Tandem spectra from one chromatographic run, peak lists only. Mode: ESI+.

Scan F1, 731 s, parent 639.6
strong (>30%): 122.9 130.9 137.8 174.8 224.6 226.6 237.9 284.8 300.7 324.5 355.8 356.8 360.7 364.3 409.1 418.6 580.5 637.5 639.6
medium (5-30%): 91.8 145.8 170.8 250.7 282.8 310.8 503.1 504.5 637.4

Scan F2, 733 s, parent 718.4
strong (>30%): 150.9 177.2 200.6 226.6 265.5 271.7 318.7 325.5 362.3 378.3 389.6 416.7 430.2 430.2 446.2 447.2 488.6 498.1 518.1 534.0 536.4 566.0 604.4 668.9 714.5 715.4 716.4 718.3

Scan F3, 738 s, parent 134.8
strong (>30%): 59.3 76.5 76.7 80.1 102.7 105.9 119.9 120.9 121.9
medium (5-30%): 93.6 114.7 120.1

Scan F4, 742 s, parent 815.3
strong (>30%): 72.3 92.7 149.9 158.7 166.9 170.8 226.6 242.6 270.5 274.5 282.0 320.7 364.3 420.2 430.2 472.2 571.5 586.5 624.6 678.4 700.5 718.7 746.3 756.3 757.3 811.4 812.4 815.2

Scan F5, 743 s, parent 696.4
strong (>30%): 226.6 541.6 639.4 640.4 696.5
medium (5-30%): 78.7 100.6 134.9 166.8 216.0 216.6 226.6 264.5 268.5 270.5 272.7 286.4 367.3 424.5 494.4 539.7 543.6 629.4 680.2 693.3 694.5 696.4 696.4

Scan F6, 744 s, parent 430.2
strong (>30%): 158.7 226.6
medium (5-30%): 90.0 90.8 91.1 130.2 133.7 144.7 159.7 159.9 160.7 186.0 220.8 226.9 229.0 250.7 262.7 310.8 332.6 342.7 370.6 370.7 386.6 428.6 428.6 430.5 430.6

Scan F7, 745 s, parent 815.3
strong (>30%): 148.9 174.7 226.6 240.7 292.6 310.7 311.6 404.6 420.2 465.5 484.2 558.5 565.9 606.5 674.4 677.9 745.3 746.4 756.3 757.3 760.3 810.3 811.4 812.3 813.7 815.3 815.4 815.5

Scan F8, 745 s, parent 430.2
strong (>30%): 158.7 226.6
medium (5-30%): 45.0 65.7 90.8 95.0 102.8 106.9 114.9 125.9 129.5 146.8 158.3 158.7 158.8 164.6 164.8 209.1 222.7 296.8 310.8 311.8 342.6 344.7 372.8 428.6 428.6 430.6

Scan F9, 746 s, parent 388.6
strong (>30%): 105.5 388.6
medium (5-30%): 104.0 122.9 141.9 188.7 202.9 225.5 229.5 230.8 261.7 265.1 268.6 292.7 297.3 314.3 318.6 318.7 321.7 323.1 332.6 340.6 342.6 368.6 371.6 386.6 386.6 388.6

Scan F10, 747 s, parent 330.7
strong (>30%): 188.8 239.9 262.7 290.7 328.6 330.7
medium (5-30%): 147.0 148.7 162.7 269.9

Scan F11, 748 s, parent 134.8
strong (>30%): 119.9 120.9
medium (5-30%): 67.3 102.3 106.9 107.9 118.9 120.8 121.3 121.9

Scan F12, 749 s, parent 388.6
strong (>30%): 64.5 180.8 192.8 232.7 235.7 254.6 302.7 306.7 320.7 325.7 386.6 388.5 388.6 388.7 388.7
medium (5-30%): 54.1 144.3 240.8 279.8 330.7 340.2

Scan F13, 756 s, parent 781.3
strong (>30%): 183.8 226.6 404.6
medium (5-30%): 57.7 121.9 188.8 193.8 210.7 216.6 234.7 246.1 292.8 357.5 362.3 405.6 445.6 527.4 576.4 641.5 642.5 654.4 710.2 712.5 718.3 735.3 737.3 777.3 781.3

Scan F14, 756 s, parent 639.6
strong (>30%): 158.8 163.8 218.7 226.6 228.6 280.6 281.8 284.6 310.8 311.8 311.8 352.3 356.7 370.6 438.1 512.2 573.6 574.5 636.4 637.5 639.6 639.6
medium (5-30%): 228.6 272.7 292.8 426.5 436.5 639.5

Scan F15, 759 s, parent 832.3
strong (>30%): 162.8 198.8 224.7 226.6 234.7 262.7 268.5 284.5 294.5 299.6 326.4 347.6 356.5 420.2 428.4 430.2 468.2 488.6 498.1 544.6 608.4 610.5 617.5 724.4 770.2 786.4 830.2 832.2

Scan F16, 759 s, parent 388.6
strong (>30%): 178.7 330.6 388.6
medium (5-30%): 100.2 105.0 131.9 143.1 148.8 167.1 186.8 194.7 200.7 202.8 223.0 223.6 236.8 264.7 265.7 286.7 292.7 298.3 322.6 324.8 384.4 386.6 388.5 388.7

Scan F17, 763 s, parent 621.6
strong (>30%): 337.8 621.6
medium (5-30%): 95.0 226.6 251.8 262.3 280.5 280.7 284.5 310.8 311.8 322.7 338.8 339.8 362.6 376.6 404.6 416.6 489.1 530.4 533.6 552.4 617.5 617.6 618.4 619.3 619.9 621.4

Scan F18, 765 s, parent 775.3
strong (>30%): 78.5 120.8 150.7 158.7 204.7 226.6 298.5 310.5 362.3 430.2 436.9 438.1 459.5 504.5 584.6 590.5 600.4 703.3 754.3 770.3 771.4 772.2 772.4 772.5 773.3 773.3 775.3
medium (5-30%): 196.8

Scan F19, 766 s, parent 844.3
strong (>30%): 194.7 226.6 248.7 346.7 364.3 430.2 840.3 841.4 844.2
medium (5-30%): 88.4 107.9 174.8 228.6 242.5 245.1 276.7 353.5 356.4 362.3 484.2 488.1 630.4 758.3 770.3 772.2 824.3 842.2 842.4

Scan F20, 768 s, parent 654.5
strong (>30%): 108.7 150.8 158.7 226.6 228.6 243.6 252.7 312.7 374.5 384.5 486.6 492.6 515.5 556.6 590.5 650.5 651.5 652.4 652.5 654.3 654.3 654.5 654.6
medium (5-30%): 114.9 137.4 242.5 362.3 498.1

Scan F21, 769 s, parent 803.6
strong (>30%): 226.6 430.2
medium (5-30%): 104.3 136.8 146.7 158.7 210.7 226.3 302.1 328.7 362.3 363.3 363.4 366.7 402.7 432.2 447.2 450.3 462.5 487.5 698.4 703.5 754.2 799.2 800.6 800.8 801.2 803.2

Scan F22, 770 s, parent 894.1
strong (>30%): 90.8 218.6 226.6 324.5 362.3 415.3 420.2 420.3 464.4 538.4 753.5 758.3 759.3 759.4 892.1 892.4 894.1
medium (5-30%): 77.9 96.0 143.9 158.7 164.8 234.7 259.1 539.4 625.8 701.7 892.3

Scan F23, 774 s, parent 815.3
strong (>30%): 148.9 165.8 242.5 362.3 377.7 386.6 406.3 430.2 447.2 474.2 515.0 627.6 668.6 728.3 749.2 752.3 756.3 768.4 779.7 810.4 811.4 811.5 812.2 812.4 815.3
medium (5-30%): 420.2 465.9 770.2

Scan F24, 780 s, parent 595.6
strong (>30%): 310.8 311.8 595.6
medium (5-30%): 124.0 126.9 134.2 153.3 158.7 160.8 180.8 221.1 226.6 282.2 300.6 312.8 339.8 340.8 375.7 426.6 429.7 430.2 434.2 465.4 534.4 536.4 579.9 592.6 595.4

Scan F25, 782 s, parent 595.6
strong (>30%): 158.7 310.8 311.8 595.6
medium (5-30%): 81.8 89.9 90.8 122.9 134.9 159.6 161.8 172.5 190.7 216.6 230.6 282.8 297.5 329.8 351.6 434.2 526.5 556.7 562.0 562.4 592.4 592.4 592.5 593.5

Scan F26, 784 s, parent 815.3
strong (>30%): 158.7 183.8 223.8 223.8 226.6 240.4 243.6 272.8 289.9 310.5 362.3 366.3 470.7 498.1 552.5 598.6 622.3 637.4 661.1 679.5 756.3 757.3 786.6 811.3 811.4 812.4 815.3 815.4

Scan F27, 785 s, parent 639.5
strong (>30%): 639.6 639.6
medium (5-30%): 51.9 106.8 112.3 122.9 146.7 158.7 204.8 226.6 230.7 259.8 300.7 306.7 310.8 311.8 388.3 412.6 434.3 438.5 449.1 470.1 547.6 598.6 608.5 620.6 636.4 636.5

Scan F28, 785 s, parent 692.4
strong (>30%): 226.6 362.3 541.6 639.5 692.4
medium (5-30%): 174.7 183.8 215.8 227.6 284.8 362.7 392.7 401.3 423.2 448.7 504.5 525.4 534.6 541.0 551.6 583.8 592.9 621.5 622.4 639.3 647.6 688.3 688.4

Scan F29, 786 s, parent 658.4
strong (>30%): 116.9 118.9 139.8 158.7 182.8 226.6 239.8 245.6 249.8 261.8 262.8 264.7 279.8 282.4 317.4 344.6 362.4 364.4 376.7 388.3 499.7 502.1 517.7 519.7 520.7 590.6 591.6 654.5

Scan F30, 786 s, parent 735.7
strong (>30%): 226.6
medium (5-30%): 62.6 111.8 130.0 159.7 177.7 228.6 234.5 241.7 242.5 294.5 308.5 341.8 430.2 499.1 583.0 591.6 617.7 668.1 668.6 675.4 698.6 701.7 702.7 707.4 732.3 732.4 735.4

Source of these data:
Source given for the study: Bryozoans and Tunicates
Mass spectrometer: maXis
Study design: Benthic interaction samples (mostly bryozoans and tunicates) were collected from ARMS plates in Moorea.
Preparation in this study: Extracted with ethyl acetate and methanol; UPLC-MS/MS on a Bruker maXis qTOF.
Sample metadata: method: UPLC-MS/MS qTOF maXis; setting: ARMS plates, Moorea, Pacific Ocean; extract: ethyl acetate and methanol
Study: Moorea Interactions 2014 UPLC-MS/MS qTOF Maxis
Keywords: Test complete submission
